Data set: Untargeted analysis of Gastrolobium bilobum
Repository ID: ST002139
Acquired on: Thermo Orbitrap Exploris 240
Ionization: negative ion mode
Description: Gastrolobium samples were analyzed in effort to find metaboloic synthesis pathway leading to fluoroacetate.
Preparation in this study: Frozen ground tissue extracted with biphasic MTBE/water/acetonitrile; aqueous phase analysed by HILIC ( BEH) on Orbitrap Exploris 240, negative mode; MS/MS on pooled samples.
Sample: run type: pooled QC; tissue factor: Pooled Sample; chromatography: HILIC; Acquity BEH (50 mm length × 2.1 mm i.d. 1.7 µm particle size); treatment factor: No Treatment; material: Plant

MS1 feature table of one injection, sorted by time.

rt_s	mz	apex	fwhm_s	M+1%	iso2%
106	102.9568	1.9e5	6	-	-
107	89.0244	5.6e5	1	-	-
107	101.9338	6.4e4	5	-	-
107	484.8708	5.1e4	3	-	-
107	282.0844	5.9e5	1	9	-
107	366.0457	9.1e4	1	-	-
107	434.0332	7.6e4	1	-	-
107	440.1830	6.9e4	1	-	-
107	167.0657	6.6e4	1	-	-
107	328.0900	6.2e4	1	-	-
107	161.0455	2.2e5	1	-	-
107	350.0720	1.9e5	1	-	-
107	276.0176	1.1e5	1	-	-
107	318.0610	8.2e4	1	-	-
107	317.0210	7.0e4	1	-	-
107	418.0595	6.2e4	1	-	-
107	212.9648	5.2e4	5	-	-
107	187.9418	3.9e5	1	-	-
107	142.9818	2.3e5	5	-	-
107	229.9371	2.0e5	1	-	-
107	68.9957	1.8e5	3	-	-
107	329.0880	7.5e4	1	-	-
107	176.9495	7.3e4	1	-	-
107	325.1078	6.2e4	1	-	-
107	195.9058	5.4e4	3	-	-
107	226.9964	1.5e5	2	-	-
107	356.0988	1.4e5	1	-	-
107	187.0975	1.1e5	1	-	-
107	416.8833	9.8e4	5	-	-
107	273.8912	7.4e4	4	-	-
107	305.0127	6.5e4	2	-	-
108	208.9346	2.7e5	4	-	-
108	194.9058	2.1e5	6	-	-
108	196.9943	7.4e4	4	-	-
108	182.8967	7.0e4	4	-	-
108	177.9031	6.5e4	6	-	-
108	265.1195	5.4e4	1	-	-
108	187.0379	4.8e5	1	-	-
108	197.0666	4.8e5	1	7	-
108	116.9285	2.3e5	11	-	-
108	189.0350	1.5e5	1	-	-
108	389.1122	1.3e5	1	-	-
108	265.0542	1.2e5	1	-	-
108	160.0615	1.0e5	1	-	-
108	371.0982	7.8e4	1	-	-
108	192.9288	6.4e4	10	-	-
108	146.0347	5.5e4	2	-	-
108	151.0612	3.7e5	1	-	-
108	188.9331	7.6e4	2	-	-
108	154.9474	7.3e4	2	-	-
108	410.8647	1.8e5	10	-	-
108	235.9537	7.1e4	4	-	-
108	443.1195	2.6e5	1	19	-
108	310.1145	8.0e4	2	-	-
108	478.8522	7.8e4	5	-	-
108	230.9985	5.1e4	6	-	-
108	101.0244	1.2e5	1	-	-
108	248.8872	5.7e4	8	-	-
108	533.1512	2.6e5	1	33	-
108	523.1226	1.5e5	1	31	-
108	384.0722	1.4e5	1	-	-
108	210.9315	1.2e5	5	-	-
108	104.9538	8.2e4	2	-	-
109	119.0349	3.8e5	1	-	-
109	241.0467	2.3e5	1	-	-
109	550.1412	7.4e4	1	-	-
109	330.1195	2.3e5	1	-	-
109	68.9957	2.1e5	1	-	-
109	435.0908	2.5e5	1	23	-
109	366.0963	6.3e4	1	-	-
109	393.1153	5.7e4	1	-	-
109	513.0332	5.6e4	2	-	-
109	190.8425	6.9e4	9	-	-
109	168.9810	5.0e4	5	-	-
109	138.8602	1.5e5	7	-	-
109	174.9539	1.2e5	4	-	-
109	173.9575	8.7e4	4	-	-
109	166.9937	5.7e4	10	-	-
109	245.9842	7.0e4	5	-	-
109	163.0613	6.5e4	2	-	-
109	88.0040	6.2e4	8	-	-
109	278.9303	6.1e4	6	-	-
109	208.9859	5.6e4	6	-	-
109	237.0253	5.5e4	4	-	-
109	129.0194	2.5e5	1	-	-
109	160.0074	9.7e4	1	-	-
109	288.0853	8.2e4	1	-	-
109	210.9834	6.0e4	5	-	-
110	182.0459	2.7e5	1	11	-
110	174.0170	9.7e4	1	-	-
110	112.0153	5.6e4	10	-	-
110	503.0787	5.3e4	2	-	-
110	172.9579	5.8e5	9	-	-
110	481.0964	3.0e5	1	29	-
110	227.0593	8.3e4	1	-	-
110	155.0098	3.6e5	1	-	-
110	144.9774	3.5e5	10	-	-
110	68.9957	2.2e5	3	-	-
110	188.0563	1.5e5	1	-	-
110	549.0839	7.1e4	1	-	-
110	118.9926	3.5e5	7	-	-
110	335.0541	1.8e5	2	26	29
110	268.1039	1.1e5	1	-	-
110	367.0644	1.0e5	1	-	-
110	210.9692	1.0e5	2	-	-
110	111.0200	8.3e4	1	-	-
110	299.0774	2.7e5	1	16	-
110	303.0851	2.6e5	1	-	-
110	289.0597	2.6e5	1	-	-
110	381.1015	1.8e5	1	-	-
110	258.0749	1.1e5	1	-	-
110	222.0984	1.1e5	1	-	-
110	174.0772	8.3e4	1	-	-
110	291.0568	7.6e4	1	-	-
110	242.9998	7.4e4	7	-	-
110	355.1035	4.2e5	1	19	-
110	330.1044	1.6e5	1	-	-
110	305.0823	9.8e4	1	-	-
110	423.0910	9.8e4	1	-	-
110	362.0730	8.5e4	1	-	-
110	75.0087	2.0e5	9	-	-
110	184.9159	5.5e4	5	-	-
110	491.0786	5.4e4	1	-	-
110	401.1092	5.2e4	1	-	-
111	89.0244	5.8e5	3	-	-
111	341.1090	1.4e5	1	-	-
111	220.9596	1.0e5	4	-	-
111	286.9509	9.1e4	6	-	-
111	331.0802	8.8e4	1	-	-
111	259.0593	5.0e4	1	-	-
111	325.0929	3.8e5	1	17	-
111	269.0879	9.4e4	1	-	-
111	329.0879	3.8e5	1	14	-
111	397.0754	1.5e5	1	17	-
111	393.0806	1.1e5	1	-	-
111	365.0645	1.1e5	1	-	-
111	371.0984	8.8e4	1	-	-
111	200.9530	7.8e4	5	-	-
111	409.0965	7.5e4	1	-	-
111	461.0675	5.6e4	1	-	-
111	98.9719	2.3e5	10	-	-
111	375.0934	2.2e5	1	-	-
111	197.9632	1.8e5	3	-	-
111	232.9246	8.9e4	5	-	-
111	218.9634	6.0e5	9	-	-
111	392.8953	5.9e4	2	-	-
111	294.9823	5.6e4	5	-	-
111	93.0079	5.3e5	5	-	-
111	146.9660	2.6e5	3	-	-
111	384.8620	7.8e4	4	-	-
111	451.0466	7.2e4	1	-	-
111	182.9780	6.1e4	10	-	-
111	247.9600	6.0e4	1	-	-
111	285.9086	1.5e5	1	25	-
111	335.8911	1.1e5	2	-	-
111	234.7614	8.3e4	2	-	-
111	353.8960	6.5e4	3	-	-
111	421.8837	5.4e4	1	-	-
111	443.8653	5.0e4	3	-	-
112	89.0244	6.1e5	1	-	-
112	383.0599	1.6e5	1	-	-
112	157.8720	1.3e5	6	-	-
112	224.8035	1.2e5	3	-	-
112	400.0497	6.3e4	1	-	-
112	155.8742	2.2e5	6	-	-
112	367.9065	9.7e4	4	-	-
112	226.8013	8.6e4	6	-	-
112	91.0107	7.0e4	2	-	-
112	159.8694	5.8e4	2	-	-
112	395.8938	5.7e4	5	-	-
112	232.7638	1.1e5	2	-	-
112	123.9021	8.3e4	10	-	-
112	530.8657	7.9e4	5	-	-
112	316.8747	7.3e4	4	-	-
112	230.7664	6.7e4	2	-	-
112	178.8152	6.1e4	2	-	-
112	210.8841	5.1e4	5	-	-
112	306.9192	8.9e4	3	-	-
112	328.9040	6.8e4	3	-	-
112	546.8403	5.2e4	3	-	-
112	258.9159	3.4e5	9	-	-
112	332.9220	2.5e5	5	-	-
112	146.9386	2.5e5	11	-	-
112	400.9093	2.1e5	4	-	-
112	328.0453	1.1e5	1	-	-
112	227.0600	6.6e4	2	-	-
112	125.9000	6.2e4	2	-	-
112	230.9698	5.4e4	3	-	-
112	327.1299	5.3e4	2	-	-
113	242.0518	1.2e5	2	-	-
113	293.0491	2.4e5	2	-	-
113	254.9604	7.3e4	1	-	-
113	385.1142	6.6e4	1	-	-
113	100.9045	5.8e4	4	-	-
113	157.0618	3.2e5	1	-	-
113	396.8919	6.8e4	4	-	-
113	109.0407	5.6e4	1	-	-
113	256.9582	5.2e4	1	-	-
113	215.0328	5.7e5	5	10	31
113	394.8908	5.4e5	5	-	-
113	212.9792	2.1e5	9	-	-
113	326.9034	4.6e5	5	-	-
113	119.0349	3.0e5	1	-	-
113	144.8944	8.6e4	1	-	-
113	269.0878	6.9e4	1	-	-
113	242.9435	6.2e4	5	-	-
113	129.9758	3.1e5	5	-	-
113	98.9068	2.9e5	1	-	-
113	318.9798	2.2e5	3	-	-
113	462.8783	1.8e5	3	-	-
113	82.9719	1.6e5	6	-	-
113	292.9972	8.8e4	1	-	-
113	184.8897	6.2e4	3	-	-
113	90.0277	5.0e4	5	-	-
114	118.9926	5.2e5	3	-	-
114	133.0507	4.1e5	1	7	-
114	75.0087	2.3e5	2	-	-
114	100.9051	1.1e5	1	-	-
114	142.8967	1.0e5	1	-	-
114	71.0139	1.0e5	2	-	-
114	174.9558	9.2e4	3	-	-
114	126.9050	8.9e4	12	-	-
114	188.0564	8.9e4	2	-	-
114	227.0576	7.5e4	2	-	-
114	203.0562	7.0e4	1	-	-
114	444.9724	5.7e4	2	-	-
114	371.9012	5.6e4	1	-	-
114	405.9814	5.2e4	1	-	-
114	173.9262	3.2e5	1	-	-
114	191.0561	2.8e5	2	-	-
114	187.9418	2.7e5	2	-	-
114	349.9948	1.5e5	1	-	-
114	367.0646	1.4e5	1	-	-
114	145.0507	1.1e5	2	-	-
114	99.0088	1.1e5	2	-	-
114	143.0350	1.0e5	2	-	-
114	265.1195	1.0e5	1	-	-
114	102.9021	6.7e4	1	-	-
114	111.0088	5.4e4	2	-	-
114	435.0518	5.2e4	1	-	-
114	299.0774	6.1e5	1	15	-
114	193.0718	5.8e5	1	-	-
114	191.0197	3.7e5	1	-	-
114	491.1407	3.1e5	1	30	-
114	129.0194	2.1e5	1	-	-
114	173.0092	1.5e5	2	-	-
114	229.9371	1.4e5	1	-	-
114	129.9363	1.3e5	1	-	-
114	375.0286	1.2e5	1	-	-
114	201.0381	9.4e4	2	-	-
114	117.0194	8.8e4	2	-	-
114	165.0405	8.6e4	1	-	-
114	205.0354	8.6e4	1	-	-
114	275.9943	8.2e4	1	-	-
114	443.0161	6.3e4	1	-	-
114	212.9893	5.3e4	2	-	-
114	174.0772	5.0e4	2	-	-
114	160.0615	6.1e5	1	8	-
114	119.0350	4.4e5	1	-	-
114	131.0714	4.0e5	1	-	-
114	299.9192	3.1e5	2	-	-
114	68.9957	2.8e5	2	-	-
114	245.0779	1.7e5	1	-	-
114	344.9791	1.6e5	8	-	-
114	307.0412	1.3e5	1	-	-
114	144.9918	1.1e5	2	-	-
114	283.1036	1.1e5	1	-	-
114	175.0612	1.1e5	1	-	-
114	131.0350	9.0e4	2	-	-
114	184.9843	8.1e4	3	-	-
114	262.9761	7.9e4	2	-	-
114	374.1454	7.7e4	1	-	-
114	281.0618	7.6e4	1	-	-
114	202.0740	7.4e4	7	-	-
114	187.8888	6.7e4	3	-	-
114	256.0673	5.4e4	2	-	-
114	467.9900	5.0e4	1	-	-
114	248.0541	5.1e5	1	-	-
114	201.1245	3.2e5	1	-	-
114	180.0667	1.9e5	1	-	-
114	219.0146	1.6e5	3	-	-
114	168.9894	1.3e5	2	-	-
114	237.0253	9.5e4	2	-	-
114	307.0647	8.5e4	2	-	-
114	264.0281	8.3e4	1	-	-
114	188.8877	7.5e4	2	-	-
114	137.0244	7.1e4	2	-	-
114	400.0028	7.0e4	1	-	-
114	332.0155	6.8e4	1	-	-
114	316.0416	3.5e5	1	-	-
114	384.0290	1.6e5	1	-	-
114	313.1142	1.5e5	1	-	-
114	190.8884	1.1e5	2	-	-
114	452.0167	1.1e5	1	-	-
114	194.9886	8.7e4	7	-	-
114	57.9757	7.9e4	9	-	-
114	195.0510	7.2e4	1	-	-
114	245.0433	6.3e4	2	-	-
114	228.0490	6.2e4	1	-	-
114	220.0827	4.7e5	2	-	-
114	222.0984	3.8e5	1	-	-
114	268.1039	2.4e5	1	-	-
114	244.9854	1.5e5	15	-	-
114	334.0758	1.3e5	2	-	-
114	157.0118	9.2e4	2	-	-
114	234.8323	9.1e4	23	-	-
114	163.9858	7.5e4	2	-	-
114	210.0702	6.1e4	1	-	-
115	536.8842	1.1e5	2	-	-
115	374.9067	6.7e4	5	-	-
115	442.8942	6.2e4	2	-	-
115	520.0041	5.8e4	1	-	-
115	189.8890	5.7e4	2	-	-
115	468.8967	1.8e5	5	-	-
115	230.9698	1.3e5	1	-	-
115	346.1257	1.1e5	1	-	-
115	604.8717	5.9e4	2	-	-
115	289.9569	5.9e4	1	-	-
115	84.9907	5.8e4	5	-	-
115	283.9584	5.1e4	1	-	-
115	93.0079	4.8e5	3	-	-
115	758.8660	1.0e5	1	-	-
115	656.8849	3.1e5	2	16	-
115	724.8724	1.9e5	1	16	-
115	690.8786	1.8e5	1	-	-
115	792.8598	8.2e4	1	-	-
115	698.8660	7.7e4	1	-	-
115	386.9399	6.0e4	2	-	-
115	826.8538	5.9e4	1	-	-
115	50.3251	5.3e4	2	-	-
115	588.8976	4.6e5	3	14	5
115	622.8910	1.0e5	1	-	-
115	664.8726	5.5e4	1	-	-
115	385.9389	1.2e5	3	-	-
115	221.0862	7.0e4	4	-	-
116	317.9514	1.5e5	3	33	-
116	182.9780	6.2e4	3	-	-
116	61.9884	4.0e5	2	-	-
116	329.0880	1.5e5	2	-	-
116	114.9899	1.1e5	4	-	-
116	436.9492	5.6e4	2	-	-
116	101.0244	1.9e5	2	-	-
116	293.0491	1.4e5	2	-	-
116	521.9135	9.4e4	3	-	-
116	309.1125	8.5e4	1	-	-
116	323.1349	5.8e4	1	-	-
116	119.0350	4.1e5	1	-	-
116	59.0139	9.5e4	2	-	-
116	368.9617	5.7e4	2	-	-
116	241.0329	5.5e4	2	-	-
116	337.1141	5.5e4	1	-	-
116	504.9362	5.1e4	1	-	-
116	371.1194	2.3e5	2	18	-
116	173.0095	1.4e5	2	-	-
116	196.0227	9.7e4	1	-	-
116	231.1350	8.8e4	1	-	-
116	232.9865	6.5e4	2	-	-
116	397.0755	5.6e4	1	-	-
116	439.1071	5.2e4	1	-	-
116	323.0595	5.2e4	3	-	-
116	227.0773	5.1e5	2	-	-
116	209.0666	4.7e5	2	-	-
116	343.1246	3.3e5	1	15	-
116	161.0455	2.5e5	2	-	-
116	175.0248	2.4e5	2	-	-
116	131.0350	1.6e5	2	-	-
116	146.0459	1.2e5	2	-	-
116	143.0350	1.1e5	2	-	-
116	187.1088	1.1e5	2	-	-
116	175.0635	9.4e4	1	-	-
116	195.0331	7.8e4	2	-	-
116	706.4196	5.4e4	1	-	-
116	412.1459	5.3e4	1	-	-
116	135.0425	5.0e4	3	-	-
116	173.0455	1.6e5	2	-	-
116	275.0385	1.5e5	2	-	-
116	255.0722	1.1e5	2	-	-
116	297.1192	9.8e4	1	-	-
116	172.0616	7.8e4	1	-	-
116	243.0509	6.7e4	1	-	-
116	231.0478	6.5e4	1	-	-
116	293.1243	5.9e4	2	-	-
116	212.0540	5.2e4	1	-	-
116	283.1034	5.1e4	2	-	-
117	128.0353	2.0e5	2	-	-
117	325.1142	1.4e5	1	-	-
117	97.0119	1.1e5	1	-	-
117	280.1402	5.4e4	2	-	-
117	71.0139	9.2e4	2	-	-
117	144.0666	8.5e4	2	-	-
117	229.0483	1.6e5	2	-	-
117	299.0985	1.3e5	2	-	-
117	210.0701	6.0e4	2	-	-
117	292.9969	6.0e4	2	-	-
117	75.0087	2.2e5	15	-	-
117	217.1194	1.2e5	2	-	-
117	300.9742	6.9e4	1	-	-
117	307.0648	9.6e4	2	-	-
117	265.1041	7.2e4	0	-	-
117	61.9884	5.6e5	1	-	-
